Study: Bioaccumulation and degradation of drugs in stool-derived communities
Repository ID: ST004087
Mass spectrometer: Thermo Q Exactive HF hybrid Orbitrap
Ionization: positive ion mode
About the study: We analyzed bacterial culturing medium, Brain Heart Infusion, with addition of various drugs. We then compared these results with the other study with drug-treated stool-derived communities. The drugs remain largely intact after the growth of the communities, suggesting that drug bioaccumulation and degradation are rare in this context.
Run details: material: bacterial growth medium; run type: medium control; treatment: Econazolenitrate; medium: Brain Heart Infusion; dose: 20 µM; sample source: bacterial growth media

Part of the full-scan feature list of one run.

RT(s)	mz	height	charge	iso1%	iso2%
176	445.2767	4.0e5	-	-	-
176	364.0652	3.3e6	-	-	-
176	234.1084	2.8e6	-	-	-
176	152.0566	8.2e5	-	-	-
176	436.2403	7.6e5	-	-	-
176	251.1918	6.1e5	-	-	-
176	376.2272	5.7e5	-	-	-
176	195.1233	4.0e5	-	-	-
176	334.1798	3.9e5	-	-	-
177	272.1718	4.8e6	1	10	-
177	157.0743	3.5e6	-	-	-
177	476.1989	3.3e6	1	25	-
177	446.2606	3.2e6	-	-	-
177	260.1717	1.5e6	-	-	-
177	361.2198	1.3e6	-	-	-
177	221.0767	1.3e6	-	-	-
177	695.6727	1.1e6	3	148	-
177	83.0608	1.1e6	-	-	-
177	589.3096	1.0e6	2	59	-
177	95.0607	1.0e6	-	-	-
177	93.0451	8.7e5	-	-	-
177	404.2503	8.2e5	-	-	-
177	249.1576	5.6e5	-	-	-
177	108.0559	5.4e5	-	-	-
177	440.2380	5.2e5	-	-	-
177	504.2663	4.0e5	-	-	-
177	400.2303	2.0e6	-	-	-
177	257.1971	1.9e6	-	-	-
177	336.1399	1.8e6	-	-	-
177	675.2831	1.7e6	1	38	-
177	675.3303	1.7e6	1	33	-
177	261.1193	1.6e6	-	-	-
177	252.1343	1.3e6	-	-	-
177	315.2028	1.3e6	-	-	-
177	193.0818	1.1e6	-	-	-
177	290.2074	1.1e6	-	-	-
177	414.2463	1.0e6	-	-	-
177	181.1565	9.7e5	-	-	-
177	517.2740	8.4e5	-	-	-
177	408.2341	6.9e5	-	-	-
177	114.1028	6.6e5	-	-	-
177	388.2307	6.3e5	-	-	-
177	476.2714	5.9e5	-	-	-
177	427.2302	5.8e5	-	-	-
177	597.3068	5.1e5	-	-	-
177	190.0825	3.6e5	-	-	-
177	517.2959	3.5e5	-	-	-
177	79.0217	3.9e6	-	-	-
177	158.0924	3.3e6	-	-	-
177	457.2771	3.0e6	1	20	-
177	611.3046	7.9e5	-	-	-
177	265.2389	4.9e5	-	-	-
177	335.1560	4.5e5	-	-	-
177	633.3442	3.5e5	-	-	-
177	292.1134	3.4e5	-	-	-
178	138.1366	2.8e6	-	-	-
178	112.0872	1.4e6	-	-	-
178	112.0758	1.3e6	-	-	-
178	322.7081	1.1e6	2	42	-
178	360.2242	1.0e6	-	-	-
178	582.3010	1.0e6	2	77	-
178	734.8709	9.6e5	2	61	-
178	315.7129	7.2e5	-	-	-
178	438.7359	7.0e5	-	-	-
178	258.1869	6.6e5	-	-	-
178	329.1933	5.8e5	-	-	-
178	575.3076	5.8e5	-	-	-
178	459.2668	5.6e5	-	-	-
178	241.1294	4.9e5	-	-	-
178	104.9274	3.3e5	-	-	-
178	490.2145	2.9e6	1	25	-
178	372.2241	2.7e6	-	-	-
178	293.2182	2.6e6	-	-	-
178	263.0873	2.5e6	-	-	-
178	577.2464	2.3e6	1	49	-
178	317.1931	2.2e6	-	-	-
178	669.3518	1.4e6	2	59	-
178	147.6138	1.3e6	-	-	-
178	146.6143	1.3e6	-	-	-
178	174.1350	1.1e6	-	-	-
178	101.1076	1.1e6	-	-	-
178	131.0836	8.7e5	-	-	-
178	92.1313	8.7e5	-	-	-
178	102.0916	8.2e5	-	-	-
178	475.2876	6.7e5	-	-	-
178	146.1289	6.7e5	-	-	-
178	111.0920	6.6e5	-	-	-
178	398.2399	6.2e5	-	-	-
178	113.0711	6.1e5	-	-	-
178	169.0945	5.0e5	-	-	-
178	572.3397	4.7e5	-	-	-
178	328.1615	4.0e5	-	-	-
179	430.2412	3.8e6	-	-	-
179	257.2335	3.3e6	-	-	-
179	396.2368	2.8e6	2	46	-
179	494.3088	2.4e6	1	27	-
179	313.1871	1.5e6	-	-	-
179	431.2616	6.8e5	-	-	-
179	82.0656	3.8e5	-	-	-
179	289.1871	3.4e6	-	-	-
179	247.6579	3.0e6	-	-	-
179	70.0657	1.7e6	-	-	-
179	533.2746	1.4e6	-	-	-
179	231.6227	1.1e6	-	-	-
179	390.2346	8.8e5	-	-	-
179	611.8059	7.4e5	-	-	-
179	120.6073	7.1e5	-	-	-
179	411.2169	6.8e5	-	-	-
179	609.2985	5.7e5	-	-	-
179	434.2613	4.8e5	-	-	-
179	98.0603	4.3e5	-	-	-
179	408.7504	3.5e5	-	-	-
179	391.1461	2.4e6	-	-	-
179	257.1244	2.3e6	-	-	-
179	391.2010	1.9e6	1	24	-
179	285.1195	1.5e6	-	-	-
179	347.2041	1.1e6	-	-	-
179	447.2565	9.6e5	-	-	-
179	402.2346	8.8e5	-	-	-
179	129.1205	8.1e5	-	-	-
179	493.1781	8.1e5	-	-	-
179	257.1791	6.9e5	-	-	-
179	219.1471	6.7e5	-	-	-
179	477.7513	6.1e5	-	-	-
179	425.2623	5.5e5	-	-	-
179	439.5897	4.8e5	3	113	-
180	321.1405	3.7e6	-	-	-
180	319.1977	3.0e6	1	12	-
180	213.0982	2.7e6	1	12	-
180	318.1298	2.0e6	-	-	-
180	522.7644	1.8e6	2	48	-
180	262.1034	1.8e6	-	-	-
180	222.6558	1.7e6	-	-	-
180	416.2255	1.6e6	-	-	-
180	657.3287	1.3e6	2	74	-
180	260.0532	1.1e6	-	-	-
180	314.1461	1.1e6	-	-	-
180	558.3248	1.0e6	-	-	-
180	249.0716	9.9e5	-	-	-
180	695.3417	9.3e5	2	62	-
180	267.1564	8.1e5	-	-	-
180	534.2520	8.0e5	-	-	-
180	64.0327	6.6e5	-	-	-
180	225.6449	6.1e5	-	-	-
180	384.2063	5.9e5	-	-	-
180	549.2474	5.3e5	2	56	-
180	213.1347	5.3e5	-	-	-
180	461.2717	5.2e5	-	-	-
180	464.1983	5.0e5	-	-	-
180	318.1773	4.9e5	-	-	-
180	301.2053	4.5e5	-	-	-
180	64.0337	4.3e5	-	-	-
180	99.0920	4.0e5	-	-	-
180	331.1978	3.9e5	-	-	-
180	548.2936	3.9e5	-	-	-
180	347.1927	3.9e6	1	12	-
180	208.6527	3.1e6	2	22	-
180	319.1614	2.2e6	1	13	-
180	375.1991	1.8e6	-	-	-
180	388.2920	1.6e6	1	27	-
180	219.1340	1.5e6	-	-	-
180	473.2722	1.5e6	-	-	-
180	416.2982	1.2e6	1	20	-
180	662.3180	1.2e6	2	110	-
180	221.0768	1.2e6	-	-	-
180	226.0822	8.4e5	-	-	-
180	406.1573	6.6e5	-	-	-
180	418.2296	6.4e5	-	-	-
180	458.2368	5.9e5	-	-	-
180	287.2442	5.9e5	-	-	-
180	436.7280	5.2e5	-	-	-
180	291.1739	5.1e5	-	-	-
180	443.2611	4.8e5	-	-	-
180	340.1981	4.1e5	-	-	-
180	62.0396	3.3e5	-	-	-
181	266.1788	3.3e6	2	20	-
181	333.1881	2.0e6	1	13	-
181	194.6497	1.7e6	2	28	-
181	251.1666	1.6e6	2	34	-
181	294.1482	1.4e6	-	-	-
181	489.2665	1.0e6	-	-	-
181	578.7961	9.5e5	2	51	-
181	376.1461	7.4e5	-	-	-
181	233.1246	6.9e5	-	-	-
181	429.2461	6.2e5	-	-	-
181	322.1543	5.9e5	-	-	-
181	377.2148	5.5e5	-	-	-
181	80.0499	4.8e5	-	-	-
181	445.3138	4.6e5	-	-	-
181	459.3292	3.8e5	-	-	-
181	211.6417	3.6e5	-	-	-
181	270.1198	3.0e6	1	12	-
181	338.5130	1.7e6	3	57	-
181	649.8198	1.7e6	2	63	-
181	467.7410	1.6e6	2	39	-
181	361.1831	1.5e6	-	-	-
181	523.7527	1.1e6	2	50	-
181	346.2086	1.1e6	-	-	-
181	163.1078	9.7e5	-	-	-
181	230.1682	8.9e5	-	-	-
